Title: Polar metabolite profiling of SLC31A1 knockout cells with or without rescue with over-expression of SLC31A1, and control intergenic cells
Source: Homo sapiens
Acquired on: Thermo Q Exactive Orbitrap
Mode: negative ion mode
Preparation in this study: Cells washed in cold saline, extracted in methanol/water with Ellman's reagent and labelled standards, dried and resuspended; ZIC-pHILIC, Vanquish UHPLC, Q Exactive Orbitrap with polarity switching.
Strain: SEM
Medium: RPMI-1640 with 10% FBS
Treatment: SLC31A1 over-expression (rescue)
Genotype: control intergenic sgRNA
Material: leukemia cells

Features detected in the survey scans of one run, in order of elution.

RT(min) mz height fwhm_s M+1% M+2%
10.29 251.003 5.2e5 14 - -
10.32 303.053 1.2e6 8 - -
10.32 628.057 1.1e6 13 - -
10.32 382.080 5.1e5 12 - -
10.35 87.009 4.1e6 10 - -
10.35 101.024 2.2e6 48 - -
10.35 302.533 1.5e6 14 - -
10.35 613.140 5.2e5 13 24 5
10.37 364.057 7.3e5 10 - -
10.40 138.020 3.8e6 35 - -
10.40 365.053 3.6e6 8 12 -
10.40 347.043 3.6e6 8 13 2
10.40 172.958 1.8e6 47 - -
10.40 107.036 1.7e6 6 - -
10.40 145.052 1.2e6 5 - -
10.40 148.051 1.2e6 10 - -
10.40 273.942 1.1e6 14 14 -
10.40 346.046 9.4e5 8 - -
10.40 121.052 9.0e5 6 - -
10.40 134.036 7.8e5 11 - -
10.40 494.891 7.7e5 26 26 -
10.40 157.123 7.6e5 132 - -
10.40 121.041 7.3e5 109 - -
10.40 163.062 6.5e5 6 - -
10.40 171.067 6.4e5 11 - -
10.40 458.902 6.1e5 21 - -
10.40 175.062 5.8e5 5 - -
10.40 218.030 5.7e5 34 - -
10.40 162.067 5.3e5 5 - -
10.40 133.052 5.2e5 8 - -
10.40 159.067 5.1e5 10 - -
10.40 157.052 5.0e5 10 - -
10.40 790.937 4.9e5 8 - -
10.42 361.018 8.4e5 8 - -
10.43 228.944 1.9e6 10 - -
10.43 290.945 1.4e6 11 7 -
10.43 294.993 9.0e5 14 - -
10.43 390.982 8.4e5 14 12 5
10.43 402.061 5.9e5 12 32 -
10.45 465.969 8.4e5 10 26 -
10.45 447.959 7.9e5 10 29 -
10.45 372.971 7.5e5 18 18 -
10.45 411.048 5.4e5 9 - -
10.45 408.047 3.8e6 10 - -
10.45 383.047 3.1e6 11 17 -
10.45 392.036 1.2e6 9 21 2
10.47 401.057 4.1e6 11 - -
10.47 419.068 2.1e6 11 15 5
10.48 111.009 4.6e6 19 6 -
10.48 99.009 2.5e6 21 - -
10.48 165.040 2.2e6 21 - -
10.48 85.029 1.6e6 16 - -
10.48 127.004 8.3e5 11 - -
10.48 173.009 8.0e5 19 - -
10.48 152.980 7.5e5 16 - -
10.48 83.014 6.8e5 19 - -
10.48 71.014 4.8e5 19 - -
10.51 105.019 4.0e6 8 - -
10.51 80.965 2.5e6 77 - -
10.51 426.057 2.4e6 9 - -
10.51 390.036 2.1e6 10 - -
10.51 408.031 2.0e6 13 - -
10.51 107.036 1.9e6 6 - -
10.51 381.048 1.9e6 3 12 -
10.51 363.038 1.9e6 3 10 -
10.51 109.041 1.7e6 47 - -
10.51 132.057 1.4e6 6 - -
10.51 137.036 1.3e6 130 - -
10.51 148.051 1.2e6 6 - -
10.51 257.981 1.1e6 4 - -
10.51 217.016 1.0e6 13 - -
10.51 136.051 1.0e6 6 - -
10.51 121.052 9.3e5 6 - -
10.51 108.020 7.9e5 6 - -
10.51 131.036 7.0e5 5 - -
10.51 100.986 5.6e5 106 - -
10.51 133.052 5.6e5 5 - -
10.51 111.020 5.3e5 90 - -
10.51 380.052 5.2e5 4 - -
10.51 91.030 5.1e5 50 - -
10.51 81.046 5.0e5 61 - -
10.51 397.043 5.0e5 13 - -
10.51 157.014 4.9e5 16 - -
10.51 124.051 4.9e5 59 - -
10.51 95.025 4.9e5 63 - -
10.53 463.954 5.2e5 11 19 -
10.55 421.024 5.9e5 11 - -
10.56 406.031 3.9e6 12 - -
10.56 244.939 3.4e6 12 - -
10.56 424.042 3.3e6 12 - -
10.56 306.940 3.0e6 11 13 2
10.56 83.025 1.3e6 80 - -
10.56 399.041 8.5e5 10 11 -
10.56 123.056 6.6e5 53 - -
10.56 233.011 6.5e5 13 - -
10.56 417.052 5.7e5 10 14 -
10.58 503.055 8.8e5 3 - -
10.59 255.233 1.3e6 124 - -
10.59 251.041 1.1e6 15 - -
10.62 228.996 1.7e6 14 9 -
10.62 437.019 1.4e6 10 17 -
10.62 459.001 6.6e5 10 17 -
10.62 266.998 5.1e5 15 - -
10.63 415.037 3.2e6 10 14 3
10.64 310.988 1.0e6 15 8 -
10.67 379.033 1.9e6 10 12 -
10.67 381.048 1.5e6 3 11 -
10.67 107.036 1.4e6 6 - -
10.67 503.055 1.2e6 4 - -
10.67 122.036 9.5e5 6 - -
10.67 364.991 7.7e5 11 13 -
10.67 428.057 6.4e5 3 - -
10.67 171.067 6.1e5 6 - -
10.67 602.987 6.0e5 10 21 -
10.67 119.025 5.4e5 6 - -
10.67 118.041 5.0e5 5 - -
10.69 453.994 1.4e6 11 - -
10.72 138.020 3.6e6 16 - -
10.72 103.004 1.6e6 10 - -
10.75 80.965 2.6e6 6 - -
10.75 229.012 6.1e5 12 - -
10.78 423.983 6.8e5 8 - -
10.80 503.055 5.8e5 3 - -
10.80 106.041 3.1e6 6 - -
10.83 395.027 5.3e6 10 12 3
10.83 377.017 5.1e6 9 12 2
10.83 419.928 2.9e6 5 18 4
10.83 280.977 1.3e6 18 - -
10.83 259.022 1.2e6 11 - -
10.83 376.020 1.2e6 10 - -
10.83 363.020 1.0e6 5 16 -
10.83 196.895 9.5e5 8 - -
10.83 360.944 8.0e5 18 - -
10.83 449.938 7.0e5 10 12 -
10.83 426.937 7.0e5 6 - -
10.83 572.977 6.9e5 8 29 -
10.83 203.000 6.2e5 19 - -
10.83 480.982 5.5e5 19 - -
10.83 174.947 5.2e5 18 - -
10.83 363.032 4.9e5 5 - -
10.85 276.929 2.5e6 9 11 -
10.85 355.015 1.5e6 13 15 9
10.85 365.016 1.3e6 8 - -
10.85 316.937 5.4e5 12 - -
10.86 333.059 2.2e6 11 11 -
10.86 396.971 1.8e6 5 13 16
10.86 219.031 1.5e6 14 - -
10.86 394.031 1.4e6 10 - -
10.86 375.937 1.2e6 5 - -
10.86 178.007 8.0e5 19 - -
10.86 246.030 6.3e5 3 - -
10.86 296.963 5.1e5 11 - -
10.86 175.024 4.8e5 6 - -
10.88 257.981 1.1e6 8 - -
10.88 152.989 1.1e6 64 - -
10.88 198.986 9.2e5 18 - -
10.88 244.059 8.3e5 2 - -
10.88 215.032 6.9e5 13 - -
10.88 147.049 5.0e5 10 - -
10.88 201.038 4.9e5 14 - -
10.90 376.998 5.0e5 12 17 -
10.91 277.032 4.9e5 5 - -
10.94 364.057 5.0e6 6 - -
10.94 161.045 2.9e6 13 7 -
10.94 106.022 2.8e6 18 - -
10.94 351.037 1.3e6 5 - -
10.94 78.959 1.0e6 18 - -
10.94 107.036 1.0e6 14 - -
10.94 71.014 1.0e6 13 - -
10.94 107.023 8.9e5 16 - -
10.94 333.027 8.2e5 5 - -
10.94 503.055 7.6e5 6 - -
10.94 205.052 5.6e5 16 - -
10.94 362.983 5.4e5 11 - -
10.94 72.993 5.0e5 18 - -
10.96 347.002 3.0e6 9 7 -
10.96 348.026 2.2e6 5 - -
10.96 564.963 6.0e5 6 38 -
10.96 275.021 5.2e6 5 9 -
10.96 138.019 4.3e6 11 - -
10.96 247.026 2.6e6 5 6 -
10.96 291.016 2.6e6 8 10 -
10.96 375.937 1.7e6 5 16 -
10.96 321.063 1.3e6 6 10 -
10.96 274.025 1.3e6 5 - -
10.96 395.063 1.3e6 10 - -
10.96 305.032 8.3e5 4 - -
10.96 363.020 7.6e5 5 - -
10.96 422.039 7.1e5 7 - -
10.96 169.007 6.0e5 141 - -
10.96 246.030 5.9e5 5 - -
10.96 283.030 5.4e5 12 - -
10.96 293.069 5.3e5 5 - -
10.96 141.019 4.9e5 16 - -
10.99 80.965 2.8e6 24 - -
10.99 192.051 4.9e5 10 - -
11.02 170.993 4.6e6 10 - -
11.02 276.929 2.6e6 3 11 -
11.02 419.927 2.3e6 3 - -
11.02 375.937 1.7e6 3 - -
